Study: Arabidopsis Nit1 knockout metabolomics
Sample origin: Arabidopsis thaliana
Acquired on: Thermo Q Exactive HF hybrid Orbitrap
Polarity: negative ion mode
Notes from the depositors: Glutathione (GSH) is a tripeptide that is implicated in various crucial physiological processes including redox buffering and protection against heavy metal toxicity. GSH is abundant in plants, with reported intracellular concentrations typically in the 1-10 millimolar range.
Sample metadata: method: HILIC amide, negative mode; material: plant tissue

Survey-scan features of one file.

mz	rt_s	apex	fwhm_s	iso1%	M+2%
237.044	496	9.8e5	3	7	-
291.047	496	5.8e5	5	-	-
105.018	496	5.6e5	3	-	-
376.110	496	5.4e5	2	-	-
254.015	496	5.2e5	3	-	-
374.094	496	4.0e5	2	-	-
241.081	496	3.8e5	2	-	-
158.045	496	3.8e5	3	-	-
414.105	496	3.7e5	2	-	-
384.079	496	3.7e5	2	-	-
236.089	496	3.7e5	2	-	-
154.998	496	3.6e5	3	-	-
332.084	496	3.5e5	2	-	-
313.099	496	3.2e5	5	-	-
219.062	496	3.0e5	2	-	-
131.082	496	2.7e5	2	-	-
131.158	496	2.5e5	3	-	-
89.023	497	2.6e6	3	-	-
193.035	497	2.3e6	3	-	-
131.034	497	1.9e6	4	8	6
353.036	497	1.5e6	6	13	-
72.992	497	7.2e5	4	-	-
335.026	497	7.1e5	5	-	-
177.040	497	6.1e5	4	-	-
245.078	497	5.2e5	2	-	-
233.024	497	4.3e5	2	-	-
308.992	497	4.0e5	3	-	-
205.071	497	3.5e5	2	-	-
248.922	497	3.3e5	4	-	-
219.051	497	3.1e5	4	-	-
249.007	497	3.1e5	4	-	-
317.015	497	2.8e5	3	-	-
220.065	497	2.7e5	2	-	-
453.102	498	2.5e6	2	15	-
515.210	498	1.5e6	2	23	-
245.114	498	5.1e5	3	-	-
460.168	498	5.0e5	4	-	-
311.045	498	4.0e5	2	-	-
654.212	498	3.1e5	1	-	-
607.174	498	4.5e5	3	-	-
471.076	498	3.1e5	5	-	-
477.148	499	1.2e6	4	21	-
491.162	499	2.2e6	4	22	5
96.778	499	1.2e6	4	-	-
281.088	499	1.0e6	3	12	-
515.162	499	7.2e5	4	28	-
96.780	499	7.0e5	4	-	-
101.026	499	6.0e5	4	-	-
623.205	499	5.4e5	3	29	-
85.277	499	4.5e5	4	-	-
505.178	499	3.7e5	4	-	-
729.232	499	3.4e5	4	-	-
551.184	500	3.9e6	4	22	6
521.173	500	1.9e6	4	17	-
89.023	500	1.1e6	4	-	-
549.168	500	8.8e5	5	-	-
455.102	500	8.6e5	5	-	-
133.020	500	7.5e5	2	-	-
431.104	500	5.4e5	5	11	-
229.937	500	4.7e5	7	-	-
261.073	500	4.6e5	3	-	-
513.146	500	3.7e5	5	38	-
101.028	500	3.4e5	4	-	-
303.073	500	2.7e5	3	-	-
311.099	500	1.8e6	3	13	-
502.178	500	1.7e6	2	24	-
187.941	500	1.7e6	10	-	-
533.136	500	1.5e6	5	27	-
663.200	500	1.3e6	3	24	-
577.163	500	7.0e5	5	29	21
632.205	500	2.6e5	3	-	-
160.061	501	3.3e6	3	8	-
588.156	501	1.0e6	2	23	-
225.004	501	6.9e5	3	-	-
439.086	501	3.8e5	4	-	-
301.020	501	2.9e5	7	-	-
62.908	501	2.6e5	2	-	-
419.047	501	2.6e5	5	-	-
101.024	501	9.4e5	2	-	-
118.050	501	5.7e5	8	-	-
604.129	501	3.0e5	3	-	-
291.047	501	2.8e5	4	-	-
209.012	501	2.7e5	4	-	-
385.099	501	2.6e5	3	-	-
534.187	501	2.5e5	2	-	-
345.083	502	9.6e5	3	20	-
192.069	502	5.2e5	3	-	-
731.190	502	3.1e5	2	-	-
389.073	502	2.7e5	2	-	-
226.039	502	7.4e5	4	-	-
313.114	504	3.3e6	3	11	3
376.110	504	3.3e6	4	11	3
359.120	504	2.1e6	3	14	-
174.040	504	1.1e6	3	-	-
447.136	504	4.6e5	4	18	-
538.178	504	4.1e5	3	30	-
531.205	504	2.3e6	2	21	5
503.210	504	7.5e5	2	22	7
479.162	504	5.0e5	4	14	-
349.091	504	2.7e5	3	-	-
171.077	505	6.1e5	3	-	-
274.066	505	6.0e5	3	5	-
257.076	505	3.0e5	3	-	-
219.051	505	2.7e5	4	-	-
337.114	505	2.7e5	4	11	-
105.018	505	4.5e5	2	-	-
164.038	505	5.7e5	3	-	-
146.965	506	6.1e5	4	-	-
203.103	507	8.4e5	3	-	-
300.057	507	6.7e5	2	-	-
252.084	507	5.9e5	4	-	-
247.094	507	4.3e5	5	-	-
374.094	507	4.2e5	2	-	-
230.039	507	4.0e5	2	-	-
190.071	507	3.5e5	4	-	-
335.062	507	3.4e5	6	-	-
135.029	507	3.1e6	5	-	-
146.058	507	1.0e6	2	-	-
587.160	507	7.3e5	3	-	-
488.182	507	2.9e5	3	-	-
208.057	507	7.4e5	2	-	-
88.987	507	5.0e5	4	-	-
133.017	508	1.9e6	2	-	-
133.019	508	1.1e6	5	-	-
133.020	508	9.0e5	4	-	-
164.071	508	3.6e5	3	-	-
229.083	508	2.7e5	2	-	-
487.178	508	1.8e6	4	-	-
61.260	508	1.7e6	2	-	-
242.080	508	1.7e6	4	-	-
163.060	508	1.3e6	3	-	-
132.985	508	1.2e6	4	-	-
459.184	508	1.2e6	3	13	-
133.007	508	1.2e6	5	-	-
133.040	508	9.2e5	2	-	-
61.261	508	8.5e5	2	-	-
147.218	508	7.2e5	3	-	-
142.951	508	7.2e5	4	-	-
329.087	508	6.0e5	3	-	-
152.995	508	5.1e5	2	-	-
171.005	508	4.8e5	2	-	-
659.269	508	4.7e5	2	-	-
457.168	508	4.7e5	3	-	-
491.094	508	4.0e5	2	-	-
109.040	509	2.5e6	3	-	-
101.071	509	2.3e6	2	-	-
135.017	509	2.1e6	4	-	-
89.023	509	1.8e6	5	-	-
230.013	509	1.8e6	2	-	-
71.012	509	1.8e6	4	-	-
125.035	509	1.5e6	3	-	-
78.958	509	7.1e5	3	-	-
502.147	509	6.8e5	2	-	-
213.049	509	6.3e5	3	-	-
149.086	509	5.4e5	3	-	-
110.984	509	4.5e5	3	-	-
132.029	509	4.4e5	3	-	-
144.582	509	1.2e6	2	-	-
145.542	509	1.1e6	2	-	-
84.044	509	8.9e5	3	-	-
142.949	509	7.5e5	3	-	-
173.008	509	7.2e5	3	-	-
147.220	509	6.2e5	2	-	-
276.036	509	3.9e5	2	-	-
513.146	509	3.8e5	2	-	-
116.034	510	3.7e6	1	-	-
245.034	510	3.4e6	3	9	-
74.023	510	2.7e6	3	-	-
98.024	510	2.0e6	2	-	-
436.086	510	1.2e6	2	-	-
100.932	510	5.2e5	6	-	-
319.091	510	4.9e5	5	-	-
381.079	510	2.8e6	2	-	-
84.269	510	9.5e5	3	-	-
84.271	510	4.2e5	3	-	-
432.150	511	1.2e6	3	-	-
356.084	511	3.0e5	3	-	-
187.072	512	3.0e6	4	-	-
232.979	512	1.1e6	3	-	-
227.023	512	3.8e5	4	-	-
608.205	512	3.4e5	2	-	-
407.117	512	3.0e5	2	-	-
417.067	512	3.0e5	1	-	-
364.089	512	2.9e5	13	-	-
366.090	512	3.1e6	3	13	-
421.098	512	1.9e6	3	15	-
367.074	512	6.3e5	3	-	-
231.061	512	5.9e5	4	-	-
307.041	512	4.2e5	5	-	-
343.995	512	4.0e5	4	-	-
229.937	512	3.3e5	2	-	-
549.139	512	3.1e5	4	-	-
367.052	512	2.6e5	4	-	-
309.069	512	2.5e5	2	-	-
115.014	512	4.1e6	3	-	-
341.095	512	1.9e6	3	-	-
176.044	512	1.9e6	3	-	-
87.775	512	1.1e6	3	-	-
133.037	512	7.8e5	3	-	-
355.111	512	5.9e5	3	-	-
